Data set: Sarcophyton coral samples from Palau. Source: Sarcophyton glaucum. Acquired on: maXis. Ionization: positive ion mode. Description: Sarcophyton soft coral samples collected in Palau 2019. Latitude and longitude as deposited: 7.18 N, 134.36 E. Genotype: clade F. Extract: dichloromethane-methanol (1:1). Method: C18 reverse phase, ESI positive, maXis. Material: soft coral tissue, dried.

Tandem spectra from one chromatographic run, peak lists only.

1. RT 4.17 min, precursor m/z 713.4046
321.1731:3  337.1697:3  339.1843:100  340.1884:21  341.1970:7  343.2161:3  353.1650:7  355.1779:2  381.1976:3  397.1920:32
398.1973:8  399.2079:49  400.2121:8  401.2230:9

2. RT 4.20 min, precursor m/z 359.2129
105.0436:78  119.0614:62  131.0625:72  133.0784:62  143.0642:75  145.0800:100  155.0644:61  157.0813:80  169.0824:80  183.0995:77
195.1000:61  197.1148:72  209.1167:62  357.1952:90

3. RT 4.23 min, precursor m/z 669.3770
299.1912:3  317.2028:7  339.1844:43  340.1865:6  341.1993:5  345.2335:2  353.1642:100  354.1686:24  355.1790:35  356.1847:6
357.1955:18

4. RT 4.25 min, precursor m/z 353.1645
93.0422:4  107.0608:4  109.0755:4  119.0609:5  121.0771:5  131.0636:5  133.0779:4  145.0792:4  181.0806:4  183.0977:4
195.0992:3  196.0774:4  205.0819:4  353.1640:100

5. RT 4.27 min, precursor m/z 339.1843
167.1348:13  168.1397:1  196.0974:1  222.1165:1  253.1602:2  337.1695:1  339.1844:100

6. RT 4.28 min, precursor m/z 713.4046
339.1842:100  340.1877:15  397.1918:12  398.1952:3  399.2071:3  401.2238:23  402.2277:3

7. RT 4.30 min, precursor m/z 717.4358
339.1847:100  340.1883:24  341.1973:6  343.2161:7  353.1649:7  371.2116:3  383.2133:2  389.1878:7  397.1920:3  399.2087:7
401.2243:63  402.2276:15  403.2300:2

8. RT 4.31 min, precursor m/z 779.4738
383.2120:3  389.1881:3  397.1920:3  398.1960:2  399.2086:10  400.2134:2  401.2238:100  402.2277:28  403.2305:5

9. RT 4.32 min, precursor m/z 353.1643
105.0436:2  107.0597:2  119.0619:2  131.0610:1  133.0781:1  145.0805:4  147.0953:2  155.0644:1  157.0812:2  159.0966:2
171.0961:2  179.0893:1  209.1156:2  353.1643:100

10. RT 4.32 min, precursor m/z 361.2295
105.0438:48  119.0613:52  121.0773:54  131.0631:45  143.0640:29  145.0796:51  147.0957:32  155.0656:30  157.0807:45  159.0965:34
169.0813:35  171.0974:32  185.1133:32  197.1156:100

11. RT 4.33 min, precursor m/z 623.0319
291.1465:5  331.9460:7  351.9519:5  393.9642:14  413.9725:10  415.9674:9  455.9826:14  457.9788:5  475.9904:15  477.9858:26
540.0039:72  541.0060:9  558.0147:25  623.0320:100

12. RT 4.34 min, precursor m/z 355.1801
105.0435:1  107.0590:1  119.0615:1  131.0638:1  133.0795:1  145.0800:1  147.0959:1  157.0814:1  171.0969:1  195.1000:1
197.1151:1  209.1153:1  353.1648:7  355.1797:100

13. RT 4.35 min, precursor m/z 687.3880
339.1850:5  353.1644:18  354.1682:4  355.1799:100  356.1833:21  357.1955:26  358.1988:5  369.1969:7  370.2003:2  371.2122:32
372.2163:7  373.1949:3  687.3860:3

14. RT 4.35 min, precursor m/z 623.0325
289.9320:5  331.9450:8  351.9524:7  393.9645:16  413.9711:11  415.9666:10  455.9838:16  457.9780:5  475.9895:18  477.9864:31
540.0040:81  541.0073:8  558.0157:26  623.0312:100

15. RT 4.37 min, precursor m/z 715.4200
321.1731:12  322.1764:3  339.1844:14  340.1878:4  341.1999:7  381.1971:15  382.2010:4  397.1914:5  399.2081:100  400.2118:26
401.2196:7

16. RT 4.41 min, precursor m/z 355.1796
329.1692:1  353.1640:23  355.1800:100

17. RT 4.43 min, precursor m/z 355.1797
105.0439:2  119.0616:2  131.0627:2  133.0782:3  141.0005:2  145.0794:2  157.0803:2  181.0352:2  183.0999:2  227.1280:2
311.1573:6  329.1699:7  353.1645:11  355.1803:100

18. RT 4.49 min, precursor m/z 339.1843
105.0439:3  119.0603:2  121.0786:2  133.0790:2  147.0949:2  157.0798:2  159.0983:2  173.1129:2  177.0228:2  199.0478:2
312.1629:2  321.1708:2  329.1713:2  339.1846:100

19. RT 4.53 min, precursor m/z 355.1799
85.0008:1  119.0609:1  133.0781:1  145.0791:1  147.0964:1  157.0815:1  159.0967:1  171.0973:1  199.1307:1  227.1283:1
311.1593:1  329.1681:2  353.1643:16  355.1799:100

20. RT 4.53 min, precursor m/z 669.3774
339.1844:8  341.1996:6  353.1648:85  354.1674:20  355.1803:100  356.1840:17  357.1924:3

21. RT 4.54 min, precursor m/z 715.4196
337.1693:9  339.1845:48  340.1884:10  341.1995:27  342.2041:4  353.1636:5  355.1810:19  383.2117:4  385.1941:4  397.1924:55
398.1961:14  399.2081:100  400.2121:22  401.2217:12

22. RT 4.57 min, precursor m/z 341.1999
93.0421:1  105.0440:2  107.0604:1  109.0768:1  119.0618:2  131.0624:1  145.0780:1  157.0806:1  159.0955:2  169.0813:1
171.1003:1  181.1034:3  339.1841:16  341.2000:100

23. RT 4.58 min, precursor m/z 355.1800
105.0442:5  131.0627:10  133.0786:9  143.0650:7  155.0648:6  157.0818:8  169.0818:6  171.0981:7  181.0834:7  183.0987:6
195.0998:6  209.1170:11  353.1637:21  355.1796:100

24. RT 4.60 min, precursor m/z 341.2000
91.0266:4  105.0448:3  107.0591:4  119.0613:4  129.0461:3  133.0776:4  137.0368:8  143.0637:3  145.0792:4  159.0996:4
169.0817:3  181.1040:4  339.1824:40  341.1990:100

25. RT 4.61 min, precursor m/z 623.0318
289.9324:5  331.9457:7  351.9524:5  393.9647:15  413.9721:9  415.9666:11  455.9827:13  457.9781:4  475.9908:15  477.9857:28
540.0038:78  541.0067:8  558.0147:24  623.0316:100

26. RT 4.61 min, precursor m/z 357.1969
105.0441:72  131.0630:100  133.0784:99  143.0636:72  145.0791:80  155.0647:54  157.0801:67  169.0817:71  171.0979:60  181.0826:60
183.0982:57  195.1005:69  209.1169:69  355.1801:78

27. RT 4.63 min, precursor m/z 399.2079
105.0438:3  119.0620:3  131.0624:3  133.0777:3  145.0788:3  337.1666:3  339.1845:46  340.1880:9  355.1525:3  373.1615:3
379.1794:3  391.1728:3  397.1911:7  399.2077:100

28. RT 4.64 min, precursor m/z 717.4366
135.0943:6  253.1820:5  299.1900:17  339.1846:32  340.1885:7  341.2001:100  342.2033:23  343.2141:13  355.1812:10  397.1920:23
398.1953:6  399.2081:52  400.2115:12  579.3829:6

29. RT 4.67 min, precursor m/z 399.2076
109.0750:4  117.0436:4  119.0602:5  165.0696:4  337.1685:23  338.1713:6  339.1842:100  340.1866:13  341.1990:26  342.2049:4
355.1808:10  356.1830:17  397.1913:63  399.2087:74

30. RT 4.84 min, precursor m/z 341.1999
93.0427:3  107.0596:4  119.0609:3  131.0633:3  133.0797:4  145.0807:3  155.0663:2  157.0817:4  171.0963:3  173.0781:3
181.0812:2  325.2061:2  339.1834:34  341.1995:100

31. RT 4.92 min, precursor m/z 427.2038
145.0789:2  157.0798:2  159.0953:2  169.0822:2  173.1136:2  203.0889:3  211.1336:2  239.1651:4  367.1806:100  368.1843:18
369.1943:7  371.2106:8  385.1946:2  427.2029:65

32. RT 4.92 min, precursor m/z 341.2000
105.0438:7  107.0587:3  119.0613:6  121.0774:5  131.0627:5  133.0790:6  145.0805:5  147.0959:3  157.0823:6  159.0966:6
173.1150:3  325.2041:5  339.1828:43  341.1998:100

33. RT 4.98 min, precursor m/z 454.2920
108.0292:3  121.0379:5  152.0466:6  166.0649:3  290.2480:3  319.2503:8  320.2552:3  374.2964:10  375.3015:5  390.2910:100
391.2958:22  392.2993:5  439.2666:3  454.2920:62

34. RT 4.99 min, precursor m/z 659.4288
325.2038:7  327.2201:17  328.2238:4  339.1843:16  340.1888:4  341.2005:100  342.2039:23  343.2149:13  344.2159:2  355.1810:12
356.1833:3  357.1934:2  359.2105:2  657.3792:2

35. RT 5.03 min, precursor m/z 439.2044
131.0620:6  157.0817:5  168.0691:5  183.0987:5  209.1158:5  319.1574:10  361.1520:5  377.2021:41  378.2040:8  379.1806:100
380.1840:20  381.1943:8  437.2244:16  439.2042:56

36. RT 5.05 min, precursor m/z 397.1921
159.0977:1  293.1779:1  327.2188:2  328.2229:1  337.1688:35  338.1718:7  339.1826:3  355.1804:1  395.1777:2  397.1920:100

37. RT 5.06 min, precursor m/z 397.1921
105.0437:1  119.0607:1  131.0622:1  133.0799:1  145.0784:1  159.0965:1  293.1765:1  327.2202:2  337.1684:34  338.1726:7
339.1824:3  355.1784:1  395.1766:1  397.1923:100

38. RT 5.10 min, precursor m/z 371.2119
105.0438:6  133.0779:4  143.0644:4  145.0819:4  155.0673:6  159.0984:4  197.1127:4  203.0510:8  225.1451:4  253.1810:5
277.1306:4  355.1826:8  369.1949:42  371.2117:100

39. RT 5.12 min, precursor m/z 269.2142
105.0439:67  119.0615:84  133.0787:60  143.0640:75  145.0804:71  147.0958:91  157.0809:100  159.0960:60  171.0974:61  173.1127:63
185.1143:79  199.1311:67  213.1487:68  269.2145:92

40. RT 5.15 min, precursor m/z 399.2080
70.0344:1  105.0457:1  115.0617:12  116.0455:2  147.0952:1  337.1669:7  338.1700:3  339.1854:19  340.1864:5  341.1988:2
357.1986:1  361.3134:1  397.1916:26  399.2079:100

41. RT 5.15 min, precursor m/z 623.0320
289.9328:5  331.9446:8  351.9505:7  393.9644:14  413.9709:11  415.9672:10  455.9833:14  457.9805:5  475.9903:16  477.9862:28
540.0042:76  541.0064:9  558.0151:23  623.0316:100

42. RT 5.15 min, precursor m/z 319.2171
105.0441:80  107.0602:86  119.0616:100  121.0775:58  131.0626:83  133.0786:98  143.0638:79  145.0798:90  147.0959:89  157.0804:84
159.0972:76  171.0974:61  173.1140:66  185.1142:65

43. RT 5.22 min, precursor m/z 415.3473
70.0352:14  113.0459:6  115.0621:100  116.0461:36  133.0752:9  141.0443:8  197.1162:6  323.1867:6  355.2175:12  379.3255:10
380.3103:8  383.2115:7  397.3361:6  398.3219:7

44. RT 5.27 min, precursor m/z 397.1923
107.0596:6  117.0458:8  119.0615:8  131.0633:4  135.0582:12  143.0638:5  157.0810:5  159.0967:4  163.0554:9  269.1795:4
337.1684:100  338.1726:20  339.1824:12  397.1930:52

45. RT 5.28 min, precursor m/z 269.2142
105.0440:43  119.0615:56  131.0625:36  143.0639:52  145.0801:54  147.0956:60  157.0809:77  159.0962:56  171.0982:67  173.1133:34
185.1142:61  199.1318:59  213.1484:67  269.2141:100

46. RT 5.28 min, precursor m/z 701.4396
325.2046:8  327.2205:100  328.2233:23  337.1693:37  338.1732:7  339.1831:7  385.1924:7  385.2273:7  387.2069:14  397.1926:52
398.1955:15  399.2078:48  400.2134:10  699.3871:9

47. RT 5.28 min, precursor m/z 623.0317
289.9333:5  331.9446:7  351.9526:6  393.9647:16  413.9704:9  415.9672:11  455.9828:15  457.9785:5  475.9905:17  477.9850:29
540.0046:76  541.0067:9  558.0160:25  623.0325:100

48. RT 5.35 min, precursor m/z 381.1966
105.0441:16  109.0751:12  119.0612:15  121.0771:15  131.0625:15  145.0789:18  157.0794:16  159.0964:20  160.1001:14  171.0966:13
183.0979:13  197.1147:16  211.1313:13  381.1973:100

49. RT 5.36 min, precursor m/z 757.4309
339.1850:3  381.1969:32  382.2009:8  383.2091:3  385.2278:8  396.1994:4  397.1931:12  398.1953:3  399.2082:100  400.2114:26
401.2143:3

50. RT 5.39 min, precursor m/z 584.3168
314.1796:5  336.1775:11  345.1813:9  366.1877:21  366.6890:11  373.1592:5  375.1920:5  396.2000:100  396.7021:52  397.2019:11
415.1754:5  433.1829:8  475.1970:17  476.1982:5

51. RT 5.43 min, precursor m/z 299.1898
105.0437:64  119.0614:85  131.0626:100  133.0786:56  143.0635:61  145.0797:98  147.0599:68  155.0643:57  157.0807:65  169.0817:63
171.0982:64  173.0775:59  187.0940:57  197.1147:59

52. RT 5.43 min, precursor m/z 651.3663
337.1689:100  338.1721:21  339.1837:16  340.1877:2

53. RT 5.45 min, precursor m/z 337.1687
93.0435:1  105.0457:1  107.0606:1  119.0623:1  121.0786:1  133.0782:2  147.0951:1  159.0972:1  173.1131:1  183.0986:1
337.1685:100

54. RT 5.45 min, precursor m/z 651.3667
337.1689:100  338.1721:21  339.1838:13

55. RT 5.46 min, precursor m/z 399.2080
133.0798:1  135.0927:1  145.0808:1  147.0960:1  159.0970:1  171.0982:1  185.1128:1  337.1681:3  338.1724:1  339.1849:19
340.1873:5  341.1869:1  397.1915:4  399.2077:100

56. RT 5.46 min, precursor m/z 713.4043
337.1689:29  338.1729:7  339.1845:11  340.1875:3  355.1810:6  369.1958:9  397.1928:9  398.1972:2  399.2081:100  400.2117:23
401.2157:4  403.2393:7  671.3659:3  713.4040:6

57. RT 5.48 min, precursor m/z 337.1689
105.0430:7  107.0599:5  119.0620:7  121.0799:4  133.0797:5  145.0791:6  147.0975:4  157.0806:6  159.0969:4  169.0832:4
171.0990:5  173.1140:4  185.1142:3  337.1689:100

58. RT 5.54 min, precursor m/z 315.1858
93.0424:60  105.0443:93  119.0613:88  131.0632:70  133.0788:86  143.0633:83  145.0797:89  147.0952:70  157.0807:89  159.0965:100
169.0820:59  171.0978:82  183.0983:77  197.1156:61

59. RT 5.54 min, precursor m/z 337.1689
91.0268:16  105.0430:13  107.0597:15  109.0751:13  119.0612:19  121.0779:14  131.0622:15  133.0781:25  145.0779:20  155.0664:13
157.0789:23  159.0609:13  295.1902:13  337.1687:100

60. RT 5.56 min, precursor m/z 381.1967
105.0438:7  119.0615:8  131.0629:10  133.0784:9  143.0644:7  145.0798:10  157.0807:8  159.0968:8  169.0818:7  183.0989:7
197.1152:11  253.1830:7  321.1733:36  381.1967:100
